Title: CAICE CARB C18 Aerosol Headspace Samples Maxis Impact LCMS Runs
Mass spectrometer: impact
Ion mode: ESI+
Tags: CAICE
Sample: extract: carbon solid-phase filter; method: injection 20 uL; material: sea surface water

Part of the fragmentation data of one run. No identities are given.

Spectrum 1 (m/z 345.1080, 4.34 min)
strong (>30%): 135.0827 178.1246
medium (5-30%): 105.0728 106.0703 133.0617 134.0775 151.0698 176.1150 178.0865 213.0078 238.1129 241.1382 300.0558 325.1248

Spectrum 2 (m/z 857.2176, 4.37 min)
strong (>30%): 219.1749
medium (5-30%): 220.1789 622.0264
weak (<5%): 221.1814

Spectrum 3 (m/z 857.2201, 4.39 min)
strong (>30%): 219.1765 622.0266
medium (5-30%): 129.9831 142.8204 143.0343 214.9860 218.9637 220.1787 347.0421 369.2306 477.9802 545.0579 736.7007 793.2012

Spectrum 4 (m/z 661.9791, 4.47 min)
strong (>30%): 622.0275
medium (5-30%): 206.8796 243.1453 271.9474 309.2042 419.0818 426.8072 464.2161 471.8351 477.9885 525.9480 540.8503 622.8248 640.8887

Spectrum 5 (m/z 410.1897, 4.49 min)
strong (>30%): 149.0434 325.1035
medium (5-30%): 72.9623 134.0729 144.0921 218.1607 240.1490 248.9542 262.9882 283.9074 297.1111 326.1100 327.1046 391.2302

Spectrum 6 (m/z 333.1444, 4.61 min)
strong (>30%): 199.0874 227.1190 237.1043 255.1173 283.1078
medium (5-30%): 119.0451 119.0636 131.0599 149.0632 175.1252 185.0742 197.0795 228.1262 238.1114

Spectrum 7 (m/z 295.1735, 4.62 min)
strong (>30%): 103.0541 105.0694 133.0645 134.0728 135.0789 165.0379
medium (5-30%): 104.0608 106.0747 121.0988 161.0948 166.0408 167.0538 179.0543 205.1415

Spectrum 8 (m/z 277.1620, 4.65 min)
strong (>30%): 233.1918
medium (5-30%): 128.9513 133.0640 134.0982 155.1156 157.0814 177.1457 201.0692 203.1385 215.1726 217.1597 219.1751 234.1943 247.1023

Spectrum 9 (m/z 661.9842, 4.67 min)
strong (>30%): 622.0349
medium (5-30%): 104.9930 158.9681 226.9504 245.1339 257.1297 310.9480 442.9039 444.0345 464.8252 469.4539 540.0101 558.0012 631.1200

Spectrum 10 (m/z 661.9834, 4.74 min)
strong (>30%): 622.0219
medium (5-30%): 185.9439 262.9883 306.9879 329.9399 331.9295 365.9592 419.1922 438.1751 477.9982 543.7678 545.6009 546.9580 557.7722

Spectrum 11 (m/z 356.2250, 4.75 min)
strong (>30%): 105.0696 133.0654 135.0805 311.1670
medium (5-30%): 106.0714 132.0699 134.0694 146.0826 149.0562 151.0762 181.0361 185.1124 267.9681 319.2393

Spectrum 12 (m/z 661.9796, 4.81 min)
strong (>30%): 622.0236
medium (5-30%): 175.1135 262.9881 263.9854 359.2870 419.9047 444.8977 455.1439 458.1013 476.0643 518.7670 523.2196 544.0225 551.3658

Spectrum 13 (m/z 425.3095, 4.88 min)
strong (>30%): 218.1546 221.0872 341.0815
medium (5-30%): 56.8994 59.8900 149.0407 150.0441 184.1397 219.1608 222.0977 223.0815 240.1509 342.0824 343.0888

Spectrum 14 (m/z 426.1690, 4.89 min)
strong (>30%): 218.1544 221.0889 341.0810
medium (5-30%): 133.0640 149.0421 151.0395 218.1908 219.1566 222.0875 223.0840 342.0824 343.0822 411.2385 426.1671

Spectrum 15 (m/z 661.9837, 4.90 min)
strong (>30%): 622.0285
medium (5-30%): 184.8960 218.9489 246.9617 365.1761 375.3924 376.0129 413.8354 429.9517 467.9300 500.9472 540.0032 559.9207 573.0445

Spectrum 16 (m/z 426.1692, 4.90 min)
strong (>30%): 149.0434 218.1575 221.0895 341.0813
medium (5-30%): 88.0201 193.1216 219.1538 222.0925 234.1422 313.0977 342.0810 343.0797 405.2721 426.1661

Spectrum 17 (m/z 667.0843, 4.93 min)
strong (>30%): 622.0292
medium (5-30%): 239.0679 540.0052 623.0298

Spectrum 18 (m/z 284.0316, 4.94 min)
strong (>30%): 118.0536 165.9771 166.9816 284.0293
medium (5-30%): 114.1251 117.0455 124.0156 149.0194 150.0290 167.0372 167.9772 237.1120 251.0496 252.0537

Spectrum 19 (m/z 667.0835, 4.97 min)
strong (>30%): 622.0275
medium (5-30%): 540.0052 623.0372 624.0459

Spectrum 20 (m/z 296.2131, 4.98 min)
strong (>30%): 175.1236 296.2147
medium (5-30%): 123.1093 147.0920 148.0926 150.1256 159.0759 173.0618 183.0807 196.9315 215.1462 252.1490 253.1420 266.1608

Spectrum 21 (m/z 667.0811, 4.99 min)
strong (>30%): 622.0278
medium (5-30%): 477.9853 539.9951 623.0388
weak (<5%): 558.0445

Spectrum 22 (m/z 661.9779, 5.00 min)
strong (>30%): 622.0252
medium (5-30%): 147.0045 252.1036 261.9283 324.9347 363.9344 413.9809 431.9246 469.4580 501.1829 513.3015 523.9022 536.9081 583.1177

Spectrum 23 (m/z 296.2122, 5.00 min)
strong (>30%): 252.1496 296.2144
medium (5-30%): 105.0344 122.0965 147.0933 150.1286 175.1230 176.1281 253.1559 267.1697
weak (<5%): 91.0437 121.0869 148.1036 225.1594

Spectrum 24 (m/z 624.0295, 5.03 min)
strong (>30%): 622.0288
medium (5-30%): 477.9873 540.0054
weak (<5%): 558.0178

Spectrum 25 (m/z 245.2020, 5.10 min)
strong (>30%): 132.0692 145.0781 245.2050
medium (5-30%): 86.0424 131.0594 133.0745 146.0837 159.0944
weak (<5%): 71.0169 100.0787 102.9680 130.0646 160.1109 161.1063

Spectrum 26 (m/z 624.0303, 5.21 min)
strong (>30%): 622.0289
medium (5-30%): 477.9897 540.0047

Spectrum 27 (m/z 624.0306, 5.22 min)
strong (>30%): 622.0283
medium (5-30%): 477.9893 540.0057 558.0126

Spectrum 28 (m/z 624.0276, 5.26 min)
strong (>30%): 622.0287
medium (5-30%): 477.9889 540.0055 558.0173

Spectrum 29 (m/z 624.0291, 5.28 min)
strong (>30%): 622.0284
medium (5-30%): 477.9888 540.0040 558.0114
weak (<5%): 393.9734 455.9858 475.9937

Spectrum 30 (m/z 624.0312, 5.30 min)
strong (>30%): 622.0287
medium (5-30%): 477.9897 540.0046 558.0124
weak (<5%): 393.9701 455.9894 475.9907

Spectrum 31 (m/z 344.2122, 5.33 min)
strong (>30%): 344.2157
medium (5-30%): 175.1111 219.8709 230.9401 286.1535 328.1782 330.2038
weak (<5%): 151.0781 179.0378 232.8872 256.1359 261.9027 300.1637 324.0788

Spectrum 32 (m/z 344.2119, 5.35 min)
strong (>30%): 344.2109
medium (5-30%): 104.9958 121.0988 223.1203 223.9587 227.1243 237.1087 243.0927 255.1081 261.0024 284.2259 327.1718 327.2870 328.1812

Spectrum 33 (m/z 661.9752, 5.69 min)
strong (>30%): 622.0282
medium (5-30%): 104.9900 132.9861 148.9301 226.9535 233.8776 290.9602 311.1306 347.9614 504.8896 528.9031 540.8323 586.8071 605.7241

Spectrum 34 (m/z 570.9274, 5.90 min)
strong (>30%): 316.9296 318.9277
medium (5-30%): 88.0153 186.9868 252.9129 317.9328 319.9279 334.9414 336.9434
weak (<5%): 104.9877 195.9925 214.9665 233.9264 334.9888

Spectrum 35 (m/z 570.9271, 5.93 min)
strong (>30%): 316.9317 318.9285
medium (5-30%): 315.2093 317.9360 334.9425
weak (<5%): 177.1008 262.9865 316.2053 316.9791 320.9239 320.9542 336.9392 338.9257

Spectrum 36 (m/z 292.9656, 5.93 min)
strong (>30%): 233.1908
medium (5-30%): 118.0531 119.0614 123.0587 157.0734 161.0888 167.9083 183.0246 217.1566 230.9583 234.1960 234.2518 250.1155 276.1182

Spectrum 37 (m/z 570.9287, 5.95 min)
strong (>30%): 316.9299 318.9275
medium (5-30%): 88.0181 315.2044 316.2043 317.9314 319.9263 320.9258 334.9410 336.9378
weak (<5%): 142.9439 318.3377 338.9803 407.9464

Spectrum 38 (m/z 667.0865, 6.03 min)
strong (>30%): 622.0262
medium (5-30%): 118.9703 267.9323 316.9342 391.0205 455.9914 460.4713 462.8725 468.9717 500.7694 501.8602 622.1190 623.0307 624.0274

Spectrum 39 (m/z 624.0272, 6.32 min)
strong (>30%): 622.0293
medium (5-30%): 540.0035
weak (<5%): 477.9911 558.0182

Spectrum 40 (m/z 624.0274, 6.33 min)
strong (>30%): 622.0284
medium (5-30%): 540.0065 558.0143

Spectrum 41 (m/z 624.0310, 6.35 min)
strong (>30%): 622.0289
medium (5-30%): 540.0035 558.0178
weak (<5%): 393.9693

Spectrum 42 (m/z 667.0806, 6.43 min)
strong (>30%): 622.0293
medium (5-30%): 135.1228 228.9834 250.9152 278.1279 341.9199 411.1182 462.9163 540.0096 540.1071 623.0281 624.0579 624.6995 648.6962

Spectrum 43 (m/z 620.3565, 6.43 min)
strong (>30%): 477.9839 540.0071
medium (5-30%): 289.9459 331.9508 373.9611 393.9748 413.9747 415.9691 416.9652 455.9882 457.9825 475.9987 558.0203 602.0270

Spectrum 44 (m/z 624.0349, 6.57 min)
strong (>30%): 622.0286
medium (5-30%): 540.0076 624.0340
weak (<5%): 475.9942 558.0140

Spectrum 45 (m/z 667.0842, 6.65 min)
strong (>30%): 622.0301
medium (5-30%): 323.6930 396.9373 397.9680 442.8485 460.9369 468.9161 487.8650 509.8886 523.8622 540.0100 558.0080 623.0250 624.0455

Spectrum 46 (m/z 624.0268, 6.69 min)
strong (>30%): 622.0294
medium (5-30%): 540.0031
weak (<5%): 393.9707 477.9913 558.0190

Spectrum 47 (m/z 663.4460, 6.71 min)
strong (>30%): 622.0247
medium (5-30%): 117.9595 284.9271 297.1216 313.9041 319.9219 347.0050 350.9872 393.8331 398.8488 431.8051 477.9969 539.9987 623.0256

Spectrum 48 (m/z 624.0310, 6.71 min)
strong (>30%): 622.0281
medium (5-30%): 477.9895 540.0048 558.0170

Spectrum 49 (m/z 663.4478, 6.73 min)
strong (>30%): 622.0251
medium (5-30%): 128.9558 266.8983 267.8960 280.9501 293.9970 378.9841 410.8395 416.0221 418.8464 537.8397 540.0219 565.8652 623.0230

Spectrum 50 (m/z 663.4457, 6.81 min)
strong (>30%): 622.0272
medium (5-30%): 104.9979 164.9224 206.9942 243.0774 268.9998 269.9347 320.9437 405.1763 459.1880 499.9690 539.9983 607.4017 623.0441

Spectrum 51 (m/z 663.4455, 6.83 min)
strong (>30%): 540.0134 622.0247
medium (5-30%): 148.9568 168.0088 186.9905 262.9853 350.9911 356.2824 409.0199 473.8636 495.2668 551.3387 558.0264 602.7230

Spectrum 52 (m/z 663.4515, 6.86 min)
strong (>30%): 622.0298
medium (5-30%): 186.9936 212.9154 233.1942 254.9805 303.8747 311.1520 322.8955 322.9599 343.8825 390.0269 500.8458 540.0007 623.0280

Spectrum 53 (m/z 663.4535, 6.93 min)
strong (>30%): 622.0319 623.0352
medium (5-30%): 140.9634 158.9583 177.1168 254.9873 268.9993 344.9783 362.8925 384.9147 420.9697 433.0128 477.9978 495.2827

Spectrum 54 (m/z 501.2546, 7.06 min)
strong (>30%): 501.2586
medium (5-30%): 128.9581 159.0799 163.0533 169.9138 186.9920 188.9961 223.0700 225.1030 228.9831 254.9840 290.7127 335.9742 459.0601

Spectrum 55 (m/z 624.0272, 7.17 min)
strong (>30%): 622.0283
medium (5-30%): 477.9896 540.0064
weak (<5%): 413.9758 558.0204

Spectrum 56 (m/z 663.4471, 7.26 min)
strong (>30%): 622.0250
medium (5-30%): 262.9885 269.0008 282.9318 331.8827 380.8718 438.9375 495.2770 496.2600 515.1644 540.0077 552.3310 621.9423 623.0446

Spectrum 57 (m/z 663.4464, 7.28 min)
strong (>30%): 622.0289
medium (5-30%): 169.8671 187.0044 222.9868 238.9438 266.9146 272.0558 362.9681 384.9614 439.2250 468.9933 495.3023 540.0139 622.1324

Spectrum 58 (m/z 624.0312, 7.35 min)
strong (>30%): 622.0291
medium (5-30%): 477.9894 540.0070
weak (<5%): 393.9738 558.0187

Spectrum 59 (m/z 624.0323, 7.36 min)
strong (>30%): 622.0291
medium (5-30%): 475.9987 540.0063 558.0178
weak (<5%): 393.9771

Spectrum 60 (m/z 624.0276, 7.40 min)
strong (>30%): 622.0298
medium (5-30%): 475.9917 540.0032
weak (<5%): 477.9908 558.0142
